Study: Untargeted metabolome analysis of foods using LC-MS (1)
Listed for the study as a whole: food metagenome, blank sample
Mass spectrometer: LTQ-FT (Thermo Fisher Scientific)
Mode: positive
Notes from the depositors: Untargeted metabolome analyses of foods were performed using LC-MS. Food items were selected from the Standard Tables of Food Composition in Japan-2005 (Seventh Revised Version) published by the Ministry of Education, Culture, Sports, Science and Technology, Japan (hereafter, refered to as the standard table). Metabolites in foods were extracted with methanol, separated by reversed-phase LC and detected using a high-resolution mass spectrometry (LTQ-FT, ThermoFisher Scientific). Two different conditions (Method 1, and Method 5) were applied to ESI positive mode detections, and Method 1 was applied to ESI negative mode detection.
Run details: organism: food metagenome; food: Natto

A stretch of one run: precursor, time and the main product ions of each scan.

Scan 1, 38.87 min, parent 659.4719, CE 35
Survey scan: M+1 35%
641.5244:31 640.8328:20 540.4272:18 535.7266:54 528.3179:16 521.4077:25 512.3627:20 431.2700:16 330.1470:100 199.0401:17

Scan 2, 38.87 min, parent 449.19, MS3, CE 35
431.2075:97 421.2494:100 413.1863:21 403.1569:65 385.2715:52 334.2349:14 302.1754:72 277.2114:38 263.1093:16 259.1058:19

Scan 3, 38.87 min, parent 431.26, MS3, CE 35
413.0243:16 403.2458:100 386.2595:15 385.2421:23 320.2390:10 302.1932:6 284.1812:4 258.9106:9 231.1753:3 187.0848:6

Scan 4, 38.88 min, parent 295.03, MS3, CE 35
267.1079:100

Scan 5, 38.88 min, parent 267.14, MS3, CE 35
222.1503:2 120.0101:100

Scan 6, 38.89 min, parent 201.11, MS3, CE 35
172.9966:100 155.0303:3 85.9788:5

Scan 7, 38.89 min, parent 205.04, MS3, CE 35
188.0921:100

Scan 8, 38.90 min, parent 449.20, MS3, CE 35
431.1771:100 421.2466:91 403.1494:53 385.1601:47 320.1204:18 302.1020:96 284.0856:15 277.1736:39 259.1230:19 186.9662:15

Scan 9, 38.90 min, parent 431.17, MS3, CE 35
413.1243:33 403.3018:100 386.2343:12 385.2868:34 320.0687:6 302.1269:6 284.0205:8 259.0739:22 231.0694:11 186.9847:5

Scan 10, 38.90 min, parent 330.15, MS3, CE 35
199.0155:100

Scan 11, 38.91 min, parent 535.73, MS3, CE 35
527.4417:100 518.6773:21 437.0746:95 354.5529:52 243.3160:93 227.0843:77

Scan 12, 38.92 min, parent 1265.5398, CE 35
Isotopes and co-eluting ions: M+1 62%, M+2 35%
1247.4587:29 1116.4579:60 1098.5214:17 1094.5331:44 1015.4241:17 789.3375:100 772.3874:98 771.5629:23 640.3440:32 477.2305:15

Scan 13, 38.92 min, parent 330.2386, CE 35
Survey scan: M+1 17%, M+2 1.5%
314.1401:16 296.0802:4 287.2505:3 219.1550:10 205.0923:12 200.9498:100 188.0594:4 173.0995:12

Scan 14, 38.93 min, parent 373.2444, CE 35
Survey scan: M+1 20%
356.2838:9 355.2589:14 278.1552:6 260.1611:3 242.0735:100 225.1306:12

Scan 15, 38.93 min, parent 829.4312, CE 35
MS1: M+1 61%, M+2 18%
811.3613:60 793.4650:23 712.3812:100 694.4368:86 641.3867:92 623.4377:93 542.2542:24 531.4622:11 524.2347:36 484.3918:24

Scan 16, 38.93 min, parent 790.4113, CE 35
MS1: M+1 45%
772.4030:8 644.3681:38 626.3795:13 616.3351:4 606.3939:41 577.3555:12 573.4147:6 459.2305:100 441.3505:3 313.1730:3

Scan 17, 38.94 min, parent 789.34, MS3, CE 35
772.4556:100 771.2556:13 675.1347:5 659.2964:6 658.3979:4 618.4001:11 577.4467:5 560.1439:6 455.2488:8 409.3237:4

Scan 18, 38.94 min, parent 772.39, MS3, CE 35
754.3886:48 744.3593:29 726.3685:21 674.2800:33 659.2363:100 641.3939:30 609.1768:15 447.2183:22 437.3736:15 293.2244:21

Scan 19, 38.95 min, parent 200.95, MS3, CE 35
172.9754:100 155.0654:4 86.0241:4

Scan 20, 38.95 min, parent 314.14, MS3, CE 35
297.3486:51 296.2064:60 270.3164:24 269.1591:49 268.2253:55 243.0714:24 240.8997:22 229.2056:100 201.1302:35 182.9584:38

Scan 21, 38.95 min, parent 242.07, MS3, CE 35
224.9920:100 214.1266:6 184.9100:3 131.1351:9 85.9360:27

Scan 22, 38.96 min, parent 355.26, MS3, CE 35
338.4128:6 337.2888:13 327.3265:12 312.0610:3 270.2212:42 242.1615:22 224.1153:100 196.1830:28

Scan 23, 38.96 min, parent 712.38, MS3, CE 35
694.3500:95 668.4333:54 651.5714:10 623.3928:9 611.3959:100 593.3998:12 496.2799:36 468.3001:8 415.2792:9 397.2914:8

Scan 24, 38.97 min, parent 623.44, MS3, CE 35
605.4604:51 595.4100:48 579.5289:11 578.7110:8 577.5497:13 524.1857:100 506.1900:14 496.2054:29 494.2971:22 478.3593:27

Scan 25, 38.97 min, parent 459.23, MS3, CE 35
442.3523:18 441.3281:42 424.2454:9 406.2184:12 313.2102:100 295.0783:57 287.0814:7 285.2486:13 242.1227:13 224.0919:8

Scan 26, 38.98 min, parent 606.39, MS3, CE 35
589.3264:34 588.3420:77 570.5312:15 460.3664:100 459.3770:34 442.1936:92 432.2036:37 414.2252:26 389.3860:27 371.2786:18

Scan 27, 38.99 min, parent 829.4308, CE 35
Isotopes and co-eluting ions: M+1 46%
811.3262:63 793.4404:21 712.3371:100 694.4031:92 641.3522:93 623.3354:99 542.3242:21 524.1757:32 496.2879:8 484.4114:26

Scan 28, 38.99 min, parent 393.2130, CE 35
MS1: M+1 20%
375.1818:100 347.1753:8 276.0638:28 262.1572:3 261.0876:7 229.1827:4 218.9782:95 191.0279:26 175.0235:13 120.0770:3

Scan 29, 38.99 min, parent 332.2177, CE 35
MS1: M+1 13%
314.2425:15 296.2170:5 287.2879:4 219.1518:13 205.0322:4 200.9884:100 173.0323:10

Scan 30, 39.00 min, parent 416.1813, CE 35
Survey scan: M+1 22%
398.2306:3 251.0053:100 223.0884:27

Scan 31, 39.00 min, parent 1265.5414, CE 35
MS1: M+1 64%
1247.4677:24 1116.5276:61 1099.5900:19 1094.5049:40 1015.5483:17 789.4548:100 772.4376:92 771.5236:27 640.3316:27 477.2418:13

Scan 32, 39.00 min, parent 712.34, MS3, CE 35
694.4510:100 668.5135:45 623.4985:7 611.4684:68 593.4782:20 514.4500:6 496.4536:26 367.1730:6 316.1552:7 296.3456:6

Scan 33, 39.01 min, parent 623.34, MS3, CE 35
605.3207:39 595.3406:46 579.4318:12 577.4224:11 524.1711:100 506.2357:48 496.1133:18 494.3514:15 478.4858:12 425.4180:10

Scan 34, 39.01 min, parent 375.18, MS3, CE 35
347.2073:19 332.1727:100 276.1032:2

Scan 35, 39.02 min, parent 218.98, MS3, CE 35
191.0400:100

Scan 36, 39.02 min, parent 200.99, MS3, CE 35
173.0662:100 154.9651:2 85.9944:6

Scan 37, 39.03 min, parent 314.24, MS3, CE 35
297.3408:100 296.1175:23 287.1982:6 286.0711:4 269.1897:9 268.1337:4 229.2183:64 201.1425:46 182.9415:14 131.9722:4

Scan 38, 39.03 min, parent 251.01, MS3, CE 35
223.1517:100

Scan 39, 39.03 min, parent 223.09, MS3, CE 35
205.9471:6 205.1699:7 194.7153:3 192.9468:3 178.0546:80 175.2763:3 160.1234:7 144.9417:4 136.0085:100 86.9587:15

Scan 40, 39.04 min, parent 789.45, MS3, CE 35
772.4339:100 771.4352:19 754.4201:6 641.3246:8 618.3410:14 577.0667:7 560.3180:6 547.3922:5 455.3103:8 437.1253:4

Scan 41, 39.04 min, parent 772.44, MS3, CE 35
754.3132:63 744.4022:45 674.4215:87 659.2963:100 641.2629:50 609.4068:21 560.2481:29 447.2172:33 401.2723:16 293.2358:18

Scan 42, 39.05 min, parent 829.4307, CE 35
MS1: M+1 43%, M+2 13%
811.3470:58 793.4297:20 712.4639:100 694.3499:91 641.3600:90 623.3384:92 542.3651:18 524.3271:25 496.3932:7 484.3627:21

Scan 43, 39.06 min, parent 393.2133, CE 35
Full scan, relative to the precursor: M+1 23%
375.1503:100 347.1060:10 276.1321:30 262.1264:3 261.0592:7 229.1398:4 219.0750:95 191.0209:27 175.1023:13 120.0226:4

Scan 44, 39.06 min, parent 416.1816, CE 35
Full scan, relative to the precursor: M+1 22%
398.2514:5 326.1040:5 297.1635:3 285.1176:3 283.9350:3 250.9661:100 223.0745:30 166.1001:2

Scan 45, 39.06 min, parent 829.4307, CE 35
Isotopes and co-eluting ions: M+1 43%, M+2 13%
811.4171:51 712.3831:100 695.3720:24 694.3751:83 642.3121:22 641.3544:96 624.4039:22 623.3433:82 524.2706:24 484.3412:23

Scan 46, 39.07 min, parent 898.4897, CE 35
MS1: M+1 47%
880.5155:8 752.3936:100 734.3265:7 724.5732:11 714.4901:56 639.3112:62 611.4713:4 568.4482:6 540.4499:4 455.2965:5

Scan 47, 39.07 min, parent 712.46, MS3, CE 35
694.5286:100 668.4349:50 611.3024:84 593.4734:7 565.2169:9 496.3531:30 468.3989:10 417.1075:7 397.2308:11 296.2143:7

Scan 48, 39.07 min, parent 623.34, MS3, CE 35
605.3662:38 595.3532:38 579.4578:11 577.4383:13 524.2037:100 506.1691:36 496.3496:26 494.3824:16 478.3232:32 395.1707:12

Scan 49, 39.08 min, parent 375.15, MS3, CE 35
347.1993:19 332.1896:100

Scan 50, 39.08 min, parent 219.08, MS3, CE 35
191.1072:100

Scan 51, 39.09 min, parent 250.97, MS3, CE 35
223.0843:100

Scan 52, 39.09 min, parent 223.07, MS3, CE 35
205.0876:9 193.0231:5 178.0974:68 160.1165:12 144.9286:4 136.0062:100 134.8535:6 86.8497:12

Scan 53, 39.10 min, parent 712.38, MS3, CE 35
694.3561:100 684.3906:4 668.4535:43 611.4200:66 593.2145:6 565.2467:5 496.3512:21 468.4248:8 397.2948:5 296.0821:6

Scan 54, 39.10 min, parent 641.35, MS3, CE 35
623.4399:100 597.3589:34 595.1417:6 579.4998:4 540.2794:46 524.1877:8 522.2631:9 494.3068:12 445.3412:8 425.3485:9

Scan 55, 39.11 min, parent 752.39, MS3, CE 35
734.4013:100 724.4094:59 716.5834:13 639.3669:98 568.4812:20 526.2485:21 522.4767:12 508.3212:13 455.1928:15 395.1299:17

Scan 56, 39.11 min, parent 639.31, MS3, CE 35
621.3743:100 611.3599:82 603.4565:20 593.3254:12 540.3582:24 526.2021:25 522.3151:24 455.2986:38 356.1902:19 340.2015:11

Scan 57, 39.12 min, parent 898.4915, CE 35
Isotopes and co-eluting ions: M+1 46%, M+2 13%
880.3546:9 752.5003:100 734.4222:6 724.4629:8 714.4308:58 639.3649:66 611.5163:5 568.2986:9 526.3652:4 455.3163:7

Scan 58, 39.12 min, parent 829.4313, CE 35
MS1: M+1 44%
811.4121:50 713.4920:29 712.3671:99 695.3764:25 694.4053:84 641.3554:100 624.3502:24 623.3349:98 524.1892:26 484.3489:24

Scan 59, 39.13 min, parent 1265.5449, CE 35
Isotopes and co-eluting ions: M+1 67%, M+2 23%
1247.4241:34 1116.5243:75 1099.6270:18 1098.4608:21 1094.5251:44 789.3354:95 772.4447:100 771.4521:20 640.3433:23 477.3531:14

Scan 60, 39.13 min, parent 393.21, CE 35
375.2155:100 347.1405:15 276.0893:22 262.0768:25 261.1610:16 233.0852:8 223.0985:12 218.9910:96 191.1185:27 175.0038:20

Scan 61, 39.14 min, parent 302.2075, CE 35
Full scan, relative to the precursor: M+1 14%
285.0425:3 284.0986:26 257.2490:42 239.1052:10 189.0058:22 171.0027:100 142.9121:2 132.0347:17

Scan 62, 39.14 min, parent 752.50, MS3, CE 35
734.4755:95 724.4539:81 639.4039:100 621.3902:13 568.4765:27 526.3298:20 508.2824:18 455.2704:16 395.1110:13 356.2072:17

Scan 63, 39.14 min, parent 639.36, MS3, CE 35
621.2879:100 611.3770:72 603.4461:11 593.6083:10 540.3807:15 526.3067:34 522.3668:12 492.2807:11 455.4338:33 356.3401:30

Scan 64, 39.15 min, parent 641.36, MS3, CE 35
623.3723:100 613.5316:5 597.4579:26 580.3995:6 540.3674:45 524.3420:4 522.3237:15 494.4047:8 425.2888:6 328.0490:3

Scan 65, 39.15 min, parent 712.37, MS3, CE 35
694.5242:100 668.4886:46 611.4211:49 593.4464:15 516.3806:10 496.3763:39 450.4930:6 417.3299:11 415.1723:8 367.4129:8

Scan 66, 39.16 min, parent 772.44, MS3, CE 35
754.5302:74 744.1575:55 674.4577:28 659.2648:100 641.2919:52 609.4619:29 560.2856:20 530.3486:19 447.1353:48 328.2861:19

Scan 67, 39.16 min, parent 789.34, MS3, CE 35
772.4614:100 771.4329:31 754.5685:6 744.2999:4 659.2662:6 658.3760:9 643.1597:4 618.1306:10 559.4756:4 547.3569:7

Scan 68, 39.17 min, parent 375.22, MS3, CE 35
358.2574:3 357.3275:4 347.1630:23 332.3226:100 320.3317:3 290.0888:5 261.0927:3 256.3784:9 215.8629:5

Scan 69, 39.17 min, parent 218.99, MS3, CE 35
191.2184:100

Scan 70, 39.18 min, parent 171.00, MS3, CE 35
143.0097:59 85.9877:100

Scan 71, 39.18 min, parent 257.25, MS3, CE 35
211.1459:100 189.0305:25 170.9953:4 170.2729:5 144.3493:9 143.1010:17 132.3062:15 98.2979:9

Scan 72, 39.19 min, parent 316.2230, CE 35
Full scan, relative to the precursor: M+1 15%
298.1761:3 184.9205:100 156.9861:16

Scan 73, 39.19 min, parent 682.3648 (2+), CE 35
1136.6163:5 1065.5969:7 953.4921:12 952.5322:100 866.4605:5 664.6025:5 622.9180:12 412.1745:12 384.2099:6 299.0980:14

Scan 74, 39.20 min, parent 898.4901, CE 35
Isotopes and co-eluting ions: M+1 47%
880.4548:7 752.4100:100 734.5118:6 724.4977:10 714.4375:55 639.3502:67 621.4114:4 611.4243:5 568.2861:8 455.3335:5

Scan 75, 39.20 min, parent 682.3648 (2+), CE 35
1136.6042:5 1065.5856:7 953.5542:40 952.5256:100 866.4170:6 623.4907:7 622.7780:7 412.1921:16 384.1641:8 299.1093:18

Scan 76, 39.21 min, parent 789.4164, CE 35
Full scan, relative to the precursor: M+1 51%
771.4417:3 700.3733:9 577.3081:100

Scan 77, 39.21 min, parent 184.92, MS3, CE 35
156.9889:100

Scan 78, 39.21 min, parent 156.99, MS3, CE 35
128.6441:4 114.0260:55 112.0190:3 88.9541:37 85.9518:100

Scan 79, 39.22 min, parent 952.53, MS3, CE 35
934.4796:100 916.5898:21 890.7267:16 833.5075:100 815.7004:10 805.6307:10 726.4383:13 696.4766:17 678.6192:8 368.3130:7

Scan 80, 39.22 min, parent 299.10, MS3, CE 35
282.2163:100 281.3714:58 270.9400:8 263.8936:3 254.0508:8 240.2620:3 228.1126:98 212.2428:8 186.0124:11

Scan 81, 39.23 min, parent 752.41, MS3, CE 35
734.4025:100 724.5423:96 707.3649:11 639.4326:95 635.4764:19 568.3892:17 550.3290:11 526.2554:14 508.2088:21 455.4283:16

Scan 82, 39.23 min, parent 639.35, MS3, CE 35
621.4140:100 611.4789:55 594.3751:12 593.5665:9 540.3969:16 526.4080:24 522.2149:14 455.3887:23 356.2975:23 227.0931:13

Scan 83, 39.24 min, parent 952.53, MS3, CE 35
935.5815:12 934.5341:98 916.5088:16 890.5632:22 833.5174:100 815.6124:14 805.4566:21 726.4588:15 696.3865:26 568.2173:15

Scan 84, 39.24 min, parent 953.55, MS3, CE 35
935.6360:100 917.6919:11 891.6240:21 834.5231:87 833.5121:16 816.6004:10 806.4272:8 789.7089:7 697.4545:18 455.2055:10

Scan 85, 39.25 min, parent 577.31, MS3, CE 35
560.4169:69 559.3083:57 542.3444:27 488.2808:100 480.2635:19 471.3475:40 460.2787:13 374.1705:16 341.1823:28 226.1105:45

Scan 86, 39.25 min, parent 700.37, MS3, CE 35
683.4543:80 682.4178:100 672.3894:42 665.5266:48 656.5188:12 654.4161:15 535.7477:16 535.1105:18 475.0382:12 226.2401:15

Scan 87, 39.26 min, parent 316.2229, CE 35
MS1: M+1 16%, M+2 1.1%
298.1042:4 185.0411:100 156.9836:14

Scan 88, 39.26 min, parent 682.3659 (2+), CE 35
1136.5742:5 1065.6079:7 953.5159:13 952.5513:100 622.8708:7 498.3410:5 412.2625:13 384.2446:7 367.2210:5 299.2177:13

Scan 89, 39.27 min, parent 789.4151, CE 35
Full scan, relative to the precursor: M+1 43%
771.3987:3 700.3635:8 577.3513:100

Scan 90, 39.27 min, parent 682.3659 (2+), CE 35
1136.6558:6 1066.6322:5 1065.6543:5 953.4973:36 952.5247:100 673.5750:5 623.0645:12 412.1636:15 384.2519:8 299.0832:19

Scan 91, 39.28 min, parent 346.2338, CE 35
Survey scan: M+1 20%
328.2449:22 310.1944:3 233.1426:6 214.9871:100 187.1426:10

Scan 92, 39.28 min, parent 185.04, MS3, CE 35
156.9708:100

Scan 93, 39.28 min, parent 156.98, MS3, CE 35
114.0127:36 88.9192:40 86.0062:100

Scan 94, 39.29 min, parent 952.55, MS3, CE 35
934.4835:100 916.4700:13 890.4557:15 833.5511:79 815.5825:19 805.5450:11 726.4950:11 696.4177:24 678.4139:7 455.3560:7

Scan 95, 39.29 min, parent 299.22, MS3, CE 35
282.2341:88 281.2820:58 271.0518:5 254.3021:3 228.0856:100 193.0765:3 186.1498:3

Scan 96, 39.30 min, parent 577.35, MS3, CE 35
560.3904:77 559.3384:55 542.3288:27 488.3093:100 480.3453:21 471.2902:47 460.2468:12 374.0588:14 341.2336:35 226.0042:44

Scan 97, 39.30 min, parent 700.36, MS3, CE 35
683.5572:86 682.6430:100 672.4598:23 665.4159:57 664.7974:13 586.2980:13 535.3354:48 488.2928:20 475.2371:43 471.2665:16

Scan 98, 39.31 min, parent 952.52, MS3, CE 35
934.4860:100 916.6525:12 890.4705:23 833.5142:85 815.5759:10 805.5168:14 726.4748:9 696.4410:24 678.2590:11 540.4477:9

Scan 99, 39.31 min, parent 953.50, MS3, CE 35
936.7604:14 935.5795:100 917.2268:23 891.3592:20 834.5566:95 833.5057:16 806.4442:15 697.3807:19 696.5212:12 679.5721:12

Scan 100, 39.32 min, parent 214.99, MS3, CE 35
187.0575:100 169.0276:5 142.0597:5
